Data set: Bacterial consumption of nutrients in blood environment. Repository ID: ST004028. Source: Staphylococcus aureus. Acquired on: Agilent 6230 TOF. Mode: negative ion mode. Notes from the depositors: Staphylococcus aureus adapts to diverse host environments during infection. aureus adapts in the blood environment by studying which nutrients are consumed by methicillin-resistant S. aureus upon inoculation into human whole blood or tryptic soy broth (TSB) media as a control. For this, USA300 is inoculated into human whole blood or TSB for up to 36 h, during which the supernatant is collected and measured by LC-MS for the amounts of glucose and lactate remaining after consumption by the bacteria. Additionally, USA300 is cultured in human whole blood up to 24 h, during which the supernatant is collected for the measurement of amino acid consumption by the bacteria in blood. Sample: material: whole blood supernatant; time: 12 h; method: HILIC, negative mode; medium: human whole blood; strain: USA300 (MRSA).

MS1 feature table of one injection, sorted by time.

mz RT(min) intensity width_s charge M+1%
234.911 14.45 6.0e3 14 - -
364.918 14.47 8.2e3 21 - -
135.971 14.54 8.7e3 150 - -
222.950 14.54 7.4e3 16 - -
338.904 14.54 6.5e3 26 - -
90.131 14.57 1.6e4 8 - -
524.842 14.57 6.1e3 18 - -
194.959 14.59 1.9e4 20 - -
392.895 14.59 7.4e3 43 - -
302.911 14.59 7.2e3 41 - -
388.881 14.59 7.2e3 5 - -
446.880 14.59 6.4e3 14 - -
476.856 14.59 6.1e3 25 - -
175.967 14.60 7.2e3 20 - -
456.856 14.62 6.4e3 20 - -
262.925 14.62 6.3e3 37 - -
192.970 14.64 2.0e4 25 - -
266.936 14.64 7.4e3 35 - -
296.942 14.64 6.3e3 4 - -
211.967 14.65 9.9e3 61 - -
216.938 14.65 9.9e3 27 - -
1037.995 14.65 9.7e3 18 - -
190.934 14.69 6.4e3 5 - -
496.833 14.70 5.8e3 19 - -
1038.015 14.72 8.5e3 8 - -
436.877 14.72 5.8e3 5 - -
324.914 14.75 6.0e3 23 - -
194.968 14.77 2.1e4 9 - -
410.890 14.77 7.0e3 14 - -
324.922 14.77 6.4e3 16 - -
90.135 14.79 1.6e4 8 - -
316.937 14.79 1.2e4 12 - -
196.948 14.79 9.1e3 21 - -
156.963 14.80 6.1e3 94 - -
518.834 14.80 5.8e3 15 - -
111.866 14.82 1.3e4 6 - -
656.880 14.82 9.0e3 63 - -
281.006 14.82 7.8e3 63 - -
234.914 14.82 7.5e3 45 - -
162.838 14.82 6.2e3 100 - -
550.845 14.85 5.8e3 5 - -
1037.992 14.87 9.1e3 10 - -
294.890 14.87 6.7e3 34 - -
362.876 14.89 8.6e3 9 - -
266.936 14.89 6.3e3 12 - -
398.892 14.89 6.1e3 7 - -
235.032 14.90 7.5e3 183 - -
362.933 14.94 7.1e3 9 - -
430.866 14.94 6.3e3 15 - -
324.922 14.94 6.3e3 8 - -
434.872 14.94 6.1e3 65 - -
374.908 14.94 6.1e3 10 - -
398.897 14.94 5.9e3 27 - -
460.869 14.94 5.9e3 67 - -
400.904 14.95 6.2e3 9 - -
290.936 14.97 8.7e3 8 - -
326.907 14.97 6.6e3 6 - -
376.902 14.99 6.0e3 32 - -
90.136 15.00 1.5e4 6 - -
222.951 15.00 7.4e3 13 - -
190.928 15.02 6.7e3 7 - -
416.898 15.02 6.2e3 39 - -
656.873 15.04 8.1e3 18 - -
234.913 15.04 7.6e3 35 - -
206.965 15.04 5.9e3 30 - -
550.845 15.05 6.4e3 17 - -
192.943 15.07 3.1e4 8 - -
308.924 15.07 7.5e3 76 - -
194.959 15.10 1.9e4 19 - -
302.913 15.10 7.5e3 28 - -
296.942 15.10 7.0e3 14 - -
196.951 15.12 8.6e3 38 - -
274.947 15.14 1.0e4 38 - -
190.933 15.14 6.3e3 13 - -
374.903 15.14 6.2e3 12 - -
656.882 15.15 8.2e3 11 - -
294.947 15.15 6.7e3 29 - -
340.916 15.15 6.1e3 8 - -
456.864 15.15 5.8e3 17 - -
262.926 15.17 6.3e3 7 - -
290.936 15.19 8.6e3 9 - -
350.920 15.19 6.1e3 9 - -
466.871 15.19 5.9e3 36 - -
198.964 15.20 9.7e3 122 - -
370.892 15.20 6.3e3 12 - -
474.859 15.20 6.1e3 53 - -
436.876 15.22 6.5e3 29 - -
266.936 15.22 6.2e3 16 - -
269.130 15.22 5.8e3 52 - -
192.938 15.24 3.1e4 5 - -
346.905 15.24 5.8e3 16 - -
1022.581 15.25 9.3e3 9 - -
508.863 15.29 7.5e3 37 - -
205.963 15.29 5.8e3 14 - -
524.834 15.30 6.6e3 28 - -
290.941 15.32 9.6e3 6 - -
446.885 15.32 6.9e3 13 - -
302.908 15.32 6.5e3 11 - -
160.970 15.34 8.1e3 13 - -
1022.564 15.39 8.6e3 8 - -
